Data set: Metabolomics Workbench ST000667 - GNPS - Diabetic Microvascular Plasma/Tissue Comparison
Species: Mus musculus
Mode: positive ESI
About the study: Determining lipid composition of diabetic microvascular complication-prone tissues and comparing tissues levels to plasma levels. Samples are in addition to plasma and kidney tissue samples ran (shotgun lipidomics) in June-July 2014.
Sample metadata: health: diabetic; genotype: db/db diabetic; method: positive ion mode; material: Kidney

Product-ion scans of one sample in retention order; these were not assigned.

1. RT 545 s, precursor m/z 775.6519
30-100%: [775.6604]
10-30%: [59.0631,429.3323,430.3410,581.3298,715.4464,773.1669]
0-10%: [150.1337,184.0858,195.0282,195.0430,262.2460,293.2221,353.2535,423.3998,658.6435,758.6850]

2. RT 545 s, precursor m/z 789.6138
30-100%: [789.6140]
10-30%: [648.4988]
0-10%: [59.0631,184.0729,185.0806,401.1857,603.5438,604.5098,604.5359,604.5613]

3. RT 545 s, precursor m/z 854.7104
30-100%: [854.7090]
0-10%: [59.0642,159.1172,184.0715,197.0952,551.4875,713.6331,796.5930]

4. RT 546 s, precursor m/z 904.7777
30-100%: [904.7795]
10-30%: [253.0896]
0-10%: [59.0634,195.0366,575.4951,577.5020,577.5255,605.4657,605.4922,605.5237,627.5172,627.5525,630.4815,631.4764,631.5020,710.6163,710.6817,710.7047,719.6897,819.6161,828.7128,846.6748,846.7048,846.7628,846.8068,869.7243,874.7157,887.7241]

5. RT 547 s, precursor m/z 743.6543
30-100%: [262.2535,602.5040,602.5344,628.5350,726.5146,743.6632]
10-30%: [59.0641,237.0479,422.2650,517.9748,549.4443,599.4911,661.5533,683.3917,741.2011]
0-10%: [69.0695,422.2839,549.3334,549.5849,601.5101,645.4805]

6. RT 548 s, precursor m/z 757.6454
30-100%: [757.6468]
0-10%: [59.0641,195.0332,243.2140,311.2153,412.3823,531.4927,552.4993,574.5202,600.5083,604.5529,625.5174,675.6339,698.4852,699.5843,739.6612,755.3229]

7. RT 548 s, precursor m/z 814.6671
30-100%: [814.6653]
10-30%: [197.0804]
0-10%: [59.0631,121.1035,137.1312,149.1319,154.0635,177.1628,184.0736,185.0764,195.0364,205.1959,237.1106,613.5581,613.5873,620.5815,629.5364,631.5131,651.5282,673.5220,745.5007,747.4842,755.4921,756.5443,763.4966,779.5453,797.6260,797.6701]

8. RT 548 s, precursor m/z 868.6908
30-100%: [674.6392,810.5986]
10-30%: [184.0741,540.4711,599.4953,851.4525]
0-10%: [59.0652,207.9976,217.0203,562.4469,599.5214,616.5822,783.5473,808.5269,833.4014,833.7090,850.7513,851.5037,851.7005]

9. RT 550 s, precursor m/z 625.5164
30-100%: [625.5184]
10-30%: [237.0825]
0-10%: [116.9721,195.0366,221.0857,339.2878,371.0532,373.0553,431.1107]

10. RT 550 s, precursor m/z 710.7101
30-100%: [710.7080]
10-30%: [59.0619]
0-10%: [177.1120,223.1339,411.3462,467.4130,493.4165,493.4391,521.4421,634.6393,708.4205]

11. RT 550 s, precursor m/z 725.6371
30-100%: [725.6281]
10-30%: [59.0631]
0-10%: [195.0318,361.2785,364.2690,365.2568,606.5445,666.4763,667.6464]

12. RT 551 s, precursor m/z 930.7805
30-100%: [930.7794]
10-30%: [848.6164]
0-10%: [59.0642,184.0708,195.0343,253.0885,369.3478,613.4898,627.5078,630.4739,631.4843,633.5021,736.5678,848.5712,870.5191,870.6169,872.7015,872.7253,913.6338]

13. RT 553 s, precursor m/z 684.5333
30-100%: [411.3470,473.4000,529.4623]
10-30%: [161.0953,203.1071,276.1714,467.4084,495.4427,545.4530,551.4917]
0-10%: [217.1553,219.1079,259.1668,259.1770,275.1597,355.0676,383.3132,383.3294,429.0733,439.3811,487.4444,490.3418,523.4728,546.4450,546.4728,551.5363]

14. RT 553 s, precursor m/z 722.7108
30-100%: [722.7074]
10-30%: [59.0631,425.3657,603.5323]
0-10%: [353.2762,421.3171,421.3351,423.3460,423.3677,425.3979,449.3662,591.6570,603.5735,607.5602,646.6483,664.6420,687.6305,704.6979,705.5048,720.2369,720.3752]

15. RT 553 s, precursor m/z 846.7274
30-100%: [518.4927]
10-30%: [262.2530,661.6078,788.6133,829.5900]
0-10%: [184.0764,197.0805,256.2657,280.2647,488.4791,500.4786,517.4717,518.5333,651.5378,765.6119,786.5001,788.6765,797.6339,828.7175,829.6180,829.7004]

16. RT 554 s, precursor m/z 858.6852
30-100%: [717.6692,858.6909]
0-10%: [184.0708,195.0321,195.0400,196.0386,197.0823,239.0947,264.2685,265.2709,507.0816,507.4774,569.4274,575.5072,664.6384,762.4852,763.4948,774.5099,775.5472,793.5402,793.5781,793.6136,798.5520,800.5997,800.6381,841.6567,841.7017]

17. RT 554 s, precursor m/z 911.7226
30-100%: [911.7151]
10-30%: [253.0874]
0-10%: [59.0625,59.0708,195.0300,195.0445,254.0896,534.0211,612.2519,717.6978,717.7355,786.3200,836.5385,853.6272,894.6594,894.6995]

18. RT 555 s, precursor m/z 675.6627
30-100%: [360.3517,640.6246]
10-30%: [675.6616]
0-10%: [658.6345]

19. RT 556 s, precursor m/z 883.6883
30-100%: [883.6809]
10-30%: [779.5976,825.5901]
0-10%: [59.0628,235.0434,689.4376,689.5714,779.5703,824.6169,825.6138,866.6183]

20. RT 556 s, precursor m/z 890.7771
30-100%: [855.7412,890.7739]
10-30%: [573.4811,575.5032,599.5045,601.5178]
0-10%: [232.9976,261.2210,577.5177,603.5332,617.5153,696.5911,742.5895,786.6108,837.7388,873.7463]

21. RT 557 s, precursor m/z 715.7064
30-100%: [59.0640]
10-30%: [360.3411,642.6093]
0-10%: [195.0363,576.5820,600.5168,642.6497]

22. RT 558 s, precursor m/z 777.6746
30-100%: [578.5146,777.6707]
10-30%: [59.0626,432.3691,640.6370,641.6161,717.5530]
0-10%: [59.0699,195.0361,504.3754,695.5814,760.2935,760.7567]

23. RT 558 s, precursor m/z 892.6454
30-100%: [796.6359,892.6465]
10-30%: [857.7355]
0-10%: [195.0417,197.0818,575.4815,600.5151,602.5273,603.5225,640.5977,641.6233,834.5646,852.7920,856.7303,857.6870]

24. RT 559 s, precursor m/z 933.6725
30-100%: [933.6826]
10-30%: [634.5118,854.6830]
0-10%: [59.0638,293.2197,294.2029,604.0912,605.4553,605.5229,605.5520,606.5627,630.4933,631.5002,632.4852,632.5112,633.5101,640.6442,697.5947,739.6685,796.6519,873.5380,875.7272,879.7370,880.7127,898.7141,915.8016,916.7599,916.7820]

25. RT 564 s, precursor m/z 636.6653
30-100%: [636.6608]
10-30%: [268.2995,618.6521]
0-10%: [286.3092,337.2713,339.2843,368.3880,601.5131,619.5244,619.6331]

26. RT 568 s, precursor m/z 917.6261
30-100%: [857.5462,917.6288]
10-30%: [859.5424,882.7601]
0-10%: [59.0632,221.0813,519.4907,597.4790,602.5054,604.5320,617.5195,618.5287,822.4351,834.6220,835.5678,835.5911,835.6321,841.5227,841.5841,842.5363,852.5125,857.5185,859.6020,864.5517,873.5884,900.7134,900.7558,900.7982]

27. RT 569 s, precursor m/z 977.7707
30-100%: [819.6131,933.5791,977.7802]
10-30%: [783.5697,817.5955,817.6195]
0-10%: [182.1907,183.1897,195.0389,741.6987,783.7429,818.6071,818.6413,859.5523,897.5712,918.6773]

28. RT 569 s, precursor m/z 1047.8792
30-100%: [1047.8755]
10-30%: [184.0731,253.0882]
0-10%: [59.0637,195.0359,767.6344,791.6307,853.6799,853.8189]

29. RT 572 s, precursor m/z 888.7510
30-100%: [615.4963,871.7354,888.7514]
10-30%: [575.5005,577.5154,589.4819,591.4951]
0-10%: [59.0629,259.2109,261.2211,277.2104,277.2225,313.2610,543.4368,567.4595,569.4623,573.4772,597.4756,601.5187,603.5319,617.5112,621.4922,649.5135,828.4942,853.7206,853.7489,871.6847,885.8186]

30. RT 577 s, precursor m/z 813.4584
30-100%: [197.0818,796.6283]
10-30%: [198.0852,795.6247]
0-10%: [95.0875,109.1027,121.1025,123.1181,135.1178,149.1334,161.1332,163.1490,175.1490,177.1646,181.0867,189.1644,203.1804,217.1960,219.1026,231.1022,237.1127,251.1284,263.1284,600.5560,714.5511,764.6023,777.6146,778.6184]

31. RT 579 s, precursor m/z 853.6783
30-100%: [853.6768]
10-30%: [59.0638,795.6420]
0-10%: [196.0973,794.6361,850.9352]

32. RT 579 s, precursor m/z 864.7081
30-100%: [864.7014]
10-30%: [519.4360,806.5639]
0-10%: [69.0468,184.0740,311.2408,313.2757,543.4341,545.4598,547.4722,549.4899,551.4988,565.4772,573.4749,575.5020,577.5212,591.4404,591.4934,593.5173,603.5295,619.5283,621.4771,623.5013,649.5154,782.5645,829.6841,847.6896,847.7355]

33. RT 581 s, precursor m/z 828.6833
30-100%: [211.0966,828.6840]
0-10%: [81.0704,121.1017,163.1475,177.1628,183.1016,191.1778,393.3587,407.3658,463.4230,475.4291,531.4359,555.4348,557.4606,577.5058,613.5642,623.4990,645.4846,769.4715,794.6354,811.6512,811.6788]

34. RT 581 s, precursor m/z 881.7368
30-100%: [881.7279]
0-10%: [59.0636,195.0370,283.2785,594.5107,686.4274,687.4483,687.5574,687.6370,774.5521,821.5735,864.7557,878.8792]

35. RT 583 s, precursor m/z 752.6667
30-100%: [752.6702]
10-30%: [453.3920,479.4102,481.4225,493.4234,495.4385,507.4390,577.5184]
0-10%: [361.2736,367.3072,392.2858,392.3050,425.3970,426.4021,465.3878,467.4049,509.4510,509.4740,521.4539,535.4696,537.4899,549.4879,563.5012,611.5375,717.6431,717.6707,717.7103,735.4999]

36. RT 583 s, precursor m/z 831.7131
30-100%: [831.7136]
0-10%: [59.0630,184.0729,185.0770,749.6611,772.5035]

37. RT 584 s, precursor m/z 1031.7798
30-100%: [1031.7721]
10-30%: [795.6370]
0-10%: [59.0615,59.0690,184.0781,195.0330,237.0737,531.5026,531.9833,532.4824,795.7803,837.6524,837.7545,837.7974,946.7048,954.5748,954.6179,996.6638,1014.6374,1014.6868,1023.8560]

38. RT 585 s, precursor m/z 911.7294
30-100%: [911.7341]
10-30%: [818.5184,829.5582,836.5156,853.6327,862.6606,862.6916]
0-10%: [59.0621,197.0775,217.0198,313.2727,531.4768,623.4968,850.5338,850.5729,851.5405,878.6039,894.6821]

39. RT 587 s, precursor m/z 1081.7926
30-100%: [1081.7930]
10-30%: [1023.9008,1046.8972]
0-10%: [59.0625,184.0723,195.0363,507.1546,628.6047,767.6338,784.6603,796.6866,801.6858,841.8243,845.6657,887.6778,898.8260,961.5969,981.6614,999.7051,1021.4473,1021.5794,1021.6674,1023.7390,1023.8595,1061.9480,1061.9747,1064.8922,1076.9332]

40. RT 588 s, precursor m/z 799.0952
30-100%: [217.0186,411.0477,605.0756,781.6493]
10-30%: [166.0627,181.0862,799.1003]
0-10%: [135.1186,149.1316,189.1621,221.1169,231.2150,233.1194,235.1345,289.1797,303.1953,357.2476,393.0402,427.3275,545.5032,599.5490,631.5164,657.5162]

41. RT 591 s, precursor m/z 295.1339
30-100%: [116.9689,195.0360,237.0831]
0-10%: [59.0630,134.9793,152.9902]

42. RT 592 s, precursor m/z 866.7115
30-100%: [808.6572,866.7155]
10-30%: [521.4557]
0-10%: [593.4551,623.4999,806.5967,808.5712,849.6929]

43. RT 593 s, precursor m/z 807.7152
30-100%: [807.7123]
10-30%: [59.0628,184.0738]
0-10%: [86.0989,185.0813,493.4181,495.4350,519.4272,521.4446,521.4707,547.4462,547.4716,575.4897,575.5179,772.6342,772.6819]

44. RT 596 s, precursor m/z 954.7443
30-100%: [184.0722,609.4863,760.5415,760.5723,760.5958,760.6427,760.6719,914.4258]
10-30%: [217.0135,554.0297,609.5206,695.4949,877.6045]
0-10%: [59.0622,857.5516]

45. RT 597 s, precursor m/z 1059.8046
30-100%: [1059.8120]
10-30%: [823.6749]
0-10%: [59.0640,195.0375,221.0836,259.0679,282.0564,283.0454,341.0262,343.0186,355.0740,356.0689,357.0744,358.0602,358.0799,431.0911,432.0854,433.0952,504.1161,505.0987,849.7068,865.6890,955.6325,999.6472,1001.7634,1025.7767,1042.2472,1056.3538]

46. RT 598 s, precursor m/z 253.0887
30-100%: [59.0636,116.9684,195.0367]
10-30%: [253.0921]
0-10%: [88.9384,114.9539,134.9786,152.9874]

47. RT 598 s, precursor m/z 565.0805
30-100%: [371.0554]
10-30%: [195.0354,329.0071]
0-10%: [116.9698,268.9515,295.0005,310.9929,565.0800]

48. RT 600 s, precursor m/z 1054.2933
30-100%: [1054.2870]
10-30%: [184.0736,355.0706]
0-10%: [185.0772,221.0844,281.0523,295.1038,299.0585,341.0138,369.1199,415.0368,429.0859,503.1088,577.1227,795.6794,796.6749,797.6750,1037.2418,1037.2789]

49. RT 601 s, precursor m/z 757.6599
30-100%: [757.6620]
10-30%: [740.5562]
0-10%: [197.0724,618.6033]

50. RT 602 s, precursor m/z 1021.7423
30-100%: [195.0345,676.5419,1004.7559]
10-30%: [545.4971,545.9992,647.5029,674.5303,675.5352,698.5170,885.6694,961.6510,961.6809,962.6854]
0-10%: [134.9773,385.2733,545.5132,648.5209,673.5302,674.5042,724.5292,785.7860,827.7509,885.7212,887.6889,925.5818,927.6074,962.6542,1004.7975]

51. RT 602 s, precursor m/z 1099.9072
30-100%: [237.0826,1099.9032]
10-30%: [195.0350]
0-10%: [373.2086,685.4756,757.4557,916.8359,1040.8428]
